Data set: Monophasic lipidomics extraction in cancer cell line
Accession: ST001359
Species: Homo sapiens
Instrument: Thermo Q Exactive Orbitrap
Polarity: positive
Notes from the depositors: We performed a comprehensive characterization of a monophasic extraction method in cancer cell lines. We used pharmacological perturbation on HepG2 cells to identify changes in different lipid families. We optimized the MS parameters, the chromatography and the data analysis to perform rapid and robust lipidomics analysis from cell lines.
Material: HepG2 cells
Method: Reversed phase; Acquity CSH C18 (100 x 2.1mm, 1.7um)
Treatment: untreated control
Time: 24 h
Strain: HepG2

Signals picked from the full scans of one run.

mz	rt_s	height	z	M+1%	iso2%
784.5874	608	1.6e6	1	54	-
629.5134	608	1.1e6	1	44	12
644.5993	608	8.8e5	1	46	-
589.5205	608	5.3e5	1	42	-
806.5685	608	3.0e5	1	52	-
624.5580	609	2.2e6	1	42	9
844.6890	609	8.9e5	1	55	16
803.6666	609	5.9e5	1	56	-
802.6830	609	5.9e5	-	-	-
694.6365	609	2.7e5	1	48	-
646.6151	609	1.5e6	1	45	12
854.6654	609	5.4e5	1	52	15
736.7676	609	5.0e5	1	48	-
750.7838	609	2.7e5	1	44	-
1130.6733	610	1.9e6	1	61	22
970.7212	610	1.6e6	1	64	-
816.6492	610	1.6e6	1	50	-
1026.6873	610	5.2e5	1	59	24
892.6804	610	4.1e5	1	58	-
649.6623	610	3.5e5	1	41	-
776.6751	610	3.0e5	1	30	-
774.6395	610	2.6e6	1	47	11
664.6257	610	4.7e5	1	48	-
596.5996	610	4.0e5	1	44	-
303.2259	610	2.7e5	-	-	-
784.6679	611	7.8e5	1	48	12
1108.7750	611	3.8e5	1	58	26
1130.7556	611	2.7e5	1	63	-
962.7168	612	3.7e6	1	60	19
984.6985	612	2.5e6	1	60	20
758.6528	612	1.8e6	1	49	11
824.6544	612	1.7e6	1	44	-
620.5995	612	1.0e6	1	45	10
638.6100	612	8.4e5	1	40	-
780.6345	612	5.2e5	1	45	-
1104.6574	612	4.5e5	1	65	22
944.7049	612	3.8e5	1	58	-
850.6705	612	1.6e6	1	59	17
1054.7100	612	1.5e6	1	61	25
974.7529	612	9.6e5	1	59	19
612.5944	612	5.1e5	1	41	-
996.7346	612	5.0e5	1	67	19
1076.6923	612	3.9e5	1	56	23
1098.6753	613	5.6e5	1	64	23
413.2669	613	4.2e5	-	-	-
686.5739	614	1.7e6	1	47	-
301.1414	614	1.5e6	-	-	-
606.5839	614	1.1e6	1	45	10
691.5292	614	6.5e5	-	-	-
588.5741	614	4.0e5	1	38	-
916.6793	614	3.9e5	1	59	-
794.6447	614	3.7e5	1	58	-
693.6885	614	2.7e5	1	50	-
667.6727	614	9.6e5	1	47	-
373.9121	614	3.9e5	-	-	-
580.5682	615	4.6e6	1	42	9
562.5574	615	1.8e6	1	43	9
681.6887	615	5.3e5	1	43	-
824.6173	615	5.2e5	-	-	-
360.8844	615	3.3e5	-	-	-
602.5502	615	2.8e5	1	38	-
452.8448	615	6.9e5	-	-	-
600.8037	615	5.8e5	-	-	-
670.7814	615	3.2e5	-	-	-
692.7633	615	3.0e5	-	-	-
714.7458	615	2.4e5	-	-	-
262.9073	616	1.2e6	-	-	-
474.8267	616	6.9e5	-	-	-
594.7861	616	4.1e5	-	-	-
657.4872	616	3.2e5	1	39	-
622.7854	616	3.0e5	-	-	-
636.5581	617	2.9e6	1	44	10
866.6653	617	2.2e6	1	56	16
548.5055	617	2.0e6	1	38	8
641.5132	617	1.7e6	1	42	10
382.8665	617	1.6e6	-	-	-
572.8043	617	4.5e5	-	-	-
502.8259	617	4.5e5	-	-	-
480.8442	617	3.8e5	-	-	-
496.8077	617	3.4e5	-	-	-
354.8673	617	3.3e5	-	-	-
616.7690	617	2.7e5	-	-	-
618.5837	617	2.7e5	1	42	-
398.8409	617	2.6e5	-	-	-
823.6670	617	2.6e5	-	-	-
778.6548	617	2.6e5	1	53	-
302.1450	617	2.5e5	-	-	-
812.7242	617	2.4e5	-	-	-
796.6687	617	1.8e6	1	53	15
610.5785	617	3.9e5	1	44	-
392.9431	617	3.6e5	-	-	-
592.5679	617	2.7e5	1	39	-
414.9252	617	2.4e5	-	-	-
840.6486	618	1.9e6	1	55	-
828.6932	618	1.4e6	1	50	17
249.2540	618	2.4e5	-	-	-
798.6031	619	2.1e6	1	49	14
667.5289	619	1.2e6	1	50	13
836.6175	619	5.8e5	1	56	-
820.5826	619	5.0e5	1	49	-
